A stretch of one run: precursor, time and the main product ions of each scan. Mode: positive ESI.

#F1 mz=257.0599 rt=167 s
major, 50-100%	211.0276
moderate, 10-50%	229.0383	140.0681	169.0169	234.0435
minor, 0-10%	151.0063	240.1017	193.0172	187.0277	252.0537	152.0141	189.9946	84.9596

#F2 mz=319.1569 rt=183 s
major, 50-100%	148.0755	166.0862
moderate, 10-50%	194.0809	273.1597	301.1560
minor, 0-10%	291.1692	231.1497	259.1436	124.0754	165.0520	149.0836	106.0647	132.0807	176.0708	135.0676	138.0914

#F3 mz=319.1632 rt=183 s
major, 50-100%	166.0862	148.0756	194.0810
moderate, 10-50%	273.1596	301.1556
minor, 0-10%	124.0756	231.1500	259.1444	291.1695	165.0518	176.0699	149.0831	106.0651	134.0594	135.0675	283.1431	132.0803	178.0864

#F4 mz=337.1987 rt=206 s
major, 50-100%	337.1980
minor, 0-10%	273.2713	160.0961	191.2413

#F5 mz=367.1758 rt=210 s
major, 50-100%	367.1768	269.1057
moderate, 10-50%	331.1579	349.1643	229.0753	251.0954	349.2009
minor, 0-10%	241.1118	297.0998	287.1175	213.0802	231.0915	280.0992	255.0901	259.1206	151.8268	146.8787	121.1301

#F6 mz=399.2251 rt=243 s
major, 50-100%	399.2249
moderate, 10-50%	327.2046	353.2015
minor, 0-10%	337.1860	333.2036	376.7959	83.0732	92.9841	79.0540

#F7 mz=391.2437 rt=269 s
major, 50-100%	391.2449	149.0232
minor, 0-10%	167.0339	370.6846	313.3864	101.8799

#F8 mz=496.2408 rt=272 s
major, 50-100%	435.1879
moderate, 10-50%	496.2414	167.9796	409.2927
minor, 0-10%	124.9374	393.2961	140.0681	453.1967	104.1069	184.0734	185.0772	307.9043

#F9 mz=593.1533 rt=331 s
major, 50-100%	546.1573
moderate, 10-50%	547.1645	545.1494
minor, 0-10%	529.1531	518.1618	517.1544	528.1448

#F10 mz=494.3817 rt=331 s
major, 50-100%	407.3127
moderate, 10-50%	494.3816	391.3182
minor, 0-10%	298.6947	375.0468	272.1385	134.8886	222.0636	222.2840

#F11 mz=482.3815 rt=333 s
major, 50-100%	395.3130
moderate, 10-50%	482.3811	379.3186

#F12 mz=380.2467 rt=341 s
major, 50-100%	339.2209	321.2101
moderate, 10-50%	357.2314
minor, 0-10%	349.7101

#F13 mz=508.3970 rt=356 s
major, 50-100%	421.3287
moderate, 10-50%	508.3970	405.3338

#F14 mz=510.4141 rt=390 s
major, 50-100%	423.3439
moderate, 10-50%	510.4121	407.3494
minor, 0-10%	362.3468	232.1235	359.8644

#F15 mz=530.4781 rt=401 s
major, 50-100%	530.4812
moderate, 10-50%	236.1486	89.0599	121.0857	97.1015
minor, 0-10%	95.0855	109.1013	122.8600	392.3853	375.3527	455.1266	527.1180	103.0755	258.0997

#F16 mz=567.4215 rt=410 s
major, 50-100%	567.4218
moderate, 10-50%	509.3806

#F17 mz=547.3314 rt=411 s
major, 50-100%	111.0440	269.0363
moderate, 10-50%	194.9993	251.0254
minor, 0-10%	547.3340	83.0491	111.1163	104.9681	97.1013	83.0857	95.0855	475.4766

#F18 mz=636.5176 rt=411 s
major, 50-100%	578.4747
moderate, 10-50%	478.4228	636.5161
minor, 0-10%	519.4351

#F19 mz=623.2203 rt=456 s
major, 50-100%	555.2368
moderate, 10-50%	537.2274	565.3649
minor, 0-10%	563.2565	277.1047	182.0829	158.9785

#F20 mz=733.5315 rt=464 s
major, 50-100%	733.5328
moderate, 10-50%	378.2607	660.5150	184.0732
minor, 0-10%	247.2945	185.0758

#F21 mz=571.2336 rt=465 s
major, 50-100%	571.2313
moderate, 10-50%	527.2403	553.2228	498.2011
minor, 0-10%	509.2310	483.1807	483.2510	138.9078	250.9890	261.3127	246.0299

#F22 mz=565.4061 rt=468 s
major, 50-100%	565.4073
moderate, 10-50%	547.2726
minor, 0-10%	497.4141	460.2236	466.4208	81.8843	221.9636

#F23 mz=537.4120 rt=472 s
major, 50-100%	537.4102
moderate, 10-50%	479.3714
minor, 0-10%	509.2798	437.2607	351.9049	395.6722	262.7594	104.8762

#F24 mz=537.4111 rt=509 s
major, 50-100%	537.4105
moderate, 10-50%	451.3736	449.3955
minor, 0-10%	525.2669	391.3615

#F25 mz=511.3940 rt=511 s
major, 50-100%	511.3954
moderate, 10-50%	493.3868	449.3954
minor, 0-10%	465.3969	95.0852	309.6937	497.9141	133.0282

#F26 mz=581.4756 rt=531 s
major, 50-100%	581.4748
moderate, 10-50%	523.4319	537.4475
minor, 0-10%	461.4178	284.1743	85.8999	137.1756	157.8046

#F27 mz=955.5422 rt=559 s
major, 50-100%	555.1877	627.2083	513.1768	645.2188	572.1899
moderate, 10-50%	523.1558	677.2460	609.2006
minor, 0-10%	595.1827	573.1966	551.1915	484.1364	550.1793	522.1876	567.1851	955.5394	330.3985	605.7760

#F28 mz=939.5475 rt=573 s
major, 50-100%	556.1951	629.2242
moderate, 10-50%	497.1818
minor, 0-10%	569.2029	524.1671	661.2515	597.2014

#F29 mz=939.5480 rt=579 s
major, 50-100%	556.1952	629.2244
moderate, 10-50%	497.1815
minor, 0-10%	569.2039	661.2506	524.1661

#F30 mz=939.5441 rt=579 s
major, 50-100%	556.1948	629.2239
moderate, 10-50%	497.1823
minor, 0-10%	661.2499	569.2033	497.1139

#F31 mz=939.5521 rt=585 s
major, 50-100%	556.1950	629.2250
moderate, 10-50%	497.1808
minor, 0-10%	403.0093	290.6978	272.2520	629.1238

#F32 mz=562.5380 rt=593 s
major, 50-100%	89.0597	97.1010	375.3614	121.0854	103.0753	431.3882	417.4109	109.1012	95.0855
moderate, 10-50%	495.4418	81.0698	135.1164	203.1231	83.0857	557.2977	119.0701	133.9097	80.0344

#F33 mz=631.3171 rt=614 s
major, 50-100%	504.4141	447.3805
moderate, 10-50%	503.4060	365.3029	461.3976	83.0104	407.3030	407.3597	309.2404	415.3540	197.1149	473.3958
minor, 0-10%	377.3390	295.2241	351.2862	281.2095	337.2711	253.1772

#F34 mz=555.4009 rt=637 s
major, 50-100%	519.4368	517.4221
moderate, 10-50%	555.4091

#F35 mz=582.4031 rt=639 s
major, 50-100%	95.0854	81.0699
moderate, 10-50%	109.1011	355.3372	107.0856	97.1013	89.0598	121.0856	293.2854	131.0853	83.0856	448.3901	123.1165	135.1165	373.3434	93.0701	103.0749	133.1009

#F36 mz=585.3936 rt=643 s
major, 50-100%	585.3951
moderate, 10-50%	101.0710	505.4214	307.1505	448.4207
minor, 0-10%	95.0855	80.0213	109.1007	122.9903

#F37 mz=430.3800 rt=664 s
major, 50-100%	430.3797	165.0909
moderate, 10-50%	164.0832	205.1225
minor, 0-10%	136.0880	166.0945	137.0960	152.0843	177.7895

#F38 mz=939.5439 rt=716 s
major, 50-100%	574.2402
moderate, 10-50%	542.2109	661.2480	573.2330	541.2065	524.2003	523.1958	469.1841	501.2123	660.2416	601.2278	602.2316
minor, 0-10%	629.2266	500.2060	572.2283	592.2446	514.2143	633.2557

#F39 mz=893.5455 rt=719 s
major, 50-100%	539.2413
moderate, 10-50%	615.2403	614.2370	482.1892	481.1868
minor, 0-10%	893.5510	555.2206	510.2018	583.2183

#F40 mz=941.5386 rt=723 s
major, 50-100%	527.2044
moderate, 10-50%	581.2393	559.2308	631.2126	881.5203
minor, 0-10%	941.5381	859.5330	663.2422	603.2236	499.2111	575.2327	509.1984	599.2434	432.8066	549.2087

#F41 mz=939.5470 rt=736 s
major, 50-100%	602.2322	601.2278
moderate, 10-50%	629.2306	526.2150	525.2109	556.1884	574.2399	661.2480	514.1750	553.2145	543.2230
minor, 0-10%	939.5568	555.1840	469.1871	646.0955	652.1786	442.1944	449.0852

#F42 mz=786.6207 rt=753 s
major, 50-100%	699.5519	786.6243
moderate, 10-50%	712.5852	417.2972
minor, 0-10%	113.0597	395.3177	124.0870	88.0256	753.8099	653.6379	775.3352	460.0882	292.2762	494.3996	104.9153

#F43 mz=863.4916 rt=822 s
major, 50-100%	863.4933
moderate, 10-50%	583.2538	329.0287	607.2537	270.9857
minor, 0-10%	325.2119	198.9659	774.6400	224.0736	87.0130

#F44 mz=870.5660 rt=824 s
major, 50-100%	870.5626	531.2386	459.2177	519.2375	592.2648
moderate, 10-50%	533.2542	460.2233	520.2458	591.2610	492.2518	548.2812
minor, 0-10%	461.2358	424.6568	433.2409	532.2419	577.2419	849.9660	472.2292

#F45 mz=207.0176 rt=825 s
major, 50-100%	115.9640
moderate, 10-50%	133.9745	184.0014
minor, 0-10%	165.9910	116.9719	156.9906	165.1135	148.0868	190.0974

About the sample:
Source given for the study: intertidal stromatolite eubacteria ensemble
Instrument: Q Exactive
Preparation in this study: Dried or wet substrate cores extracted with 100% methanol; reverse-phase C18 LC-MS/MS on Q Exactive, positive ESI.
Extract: methanol (100%)
Method: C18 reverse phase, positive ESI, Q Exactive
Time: day 2
Core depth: bottom
Setting: Lower of pool
Material: stromatolite substrate core
Data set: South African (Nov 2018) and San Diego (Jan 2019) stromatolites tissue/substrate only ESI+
